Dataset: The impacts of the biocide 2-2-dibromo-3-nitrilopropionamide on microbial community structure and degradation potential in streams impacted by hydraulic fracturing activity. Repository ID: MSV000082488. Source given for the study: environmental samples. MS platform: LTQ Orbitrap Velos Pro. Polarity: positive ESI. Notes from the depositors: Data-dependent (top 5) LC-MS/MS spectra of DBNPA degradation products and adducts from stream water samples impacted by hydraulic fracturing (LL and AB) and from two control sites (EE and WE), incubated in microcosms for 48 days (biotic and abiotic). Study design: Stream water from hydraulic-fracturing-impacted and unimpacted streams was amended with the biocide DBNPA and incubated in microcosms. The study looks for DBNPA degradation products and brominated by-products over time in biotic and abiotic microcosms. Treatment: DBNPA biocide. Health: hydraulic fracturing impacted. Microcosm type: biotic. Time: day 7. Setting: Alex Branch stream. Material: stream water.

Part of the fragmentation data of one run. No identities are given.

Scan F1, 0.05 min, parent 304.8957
90.976 = 3
120.024 = 16
168.966 = 52
235.910 = 9
235.945 = 8
236.908 = 100
236.941 = 10
254.952 = 13
258.894 = 11
260.914 = 5
276.904 = 12
278.925 = 7

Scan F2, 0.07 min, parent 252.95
90.977 = 99
120.024 = 100
184.889 = 41
184.931 = 6
202.942 = 11
208.914 = 18
210.912 = 4
222.961 = 5
223.965 = 5
224.905 = 7
224.965 = 11
233.964 = 5
234.934 = 11
242.915 = 6

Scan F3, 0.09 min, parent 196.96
90.977 = 27
119.995 = 4
120.024 = 100
153.036 = 21
178.951 = 6
196.962 = 10

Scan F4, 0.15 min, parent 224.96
90.977 = 27
105.033 = 4
111.089 = 5
120.024 = 100
147.044 = 3
196.910 = 3
196.962 = 34
206.901 = 16
206.954 = 7

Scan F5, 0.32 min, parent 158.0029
106.992 = 100
113.990 = 4
114.091 = 3
116.976 = 83
120.024 = 35
125.002 = 3
140.107 = 9

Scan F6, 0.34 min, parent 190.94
116.987 = 13
119.003 = 5
120.024 = 62
129.959 = 28
144.982 = 29
145.017 = 13
145.027 = 4
145.990 = 24
146.998 = 4
172.934 = 100
175.049 = 11
175.964 = 4

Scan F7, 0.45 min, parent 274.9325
120.024 = 23
206.955 = 4
229.893 = 10
230.892 = 4
230.907 = 3
231.091 = 11
248.918 = 3
256.921 = 59
274.932 = 100

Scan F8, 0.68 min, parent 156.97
94.965 = 5
112.992 = 3
115.964 = 4
120.024 = 100
138.964 = 74
140.107 = 4

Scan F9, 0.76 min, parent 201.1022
108.044 = 32
120.024 = 34
155.981 = 4
171.092 = 3
172.100 = 2
184.076 = 3
186.958 = 1
201.102 = 100

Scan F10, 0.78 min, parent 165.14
120.024 = 100
137.107 = 5
146.959 = 11
165.139 = 60

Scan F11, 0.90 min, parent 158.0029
106.992 = 100
116.976 = 80
120.024 = 34
140.107 = 6

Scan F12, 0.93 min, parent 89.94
59.932 = 6
77.999 = 36
78.999 = 100
82.996 = 27
83.997 = 32
87.004 = 26
88.004 = 57
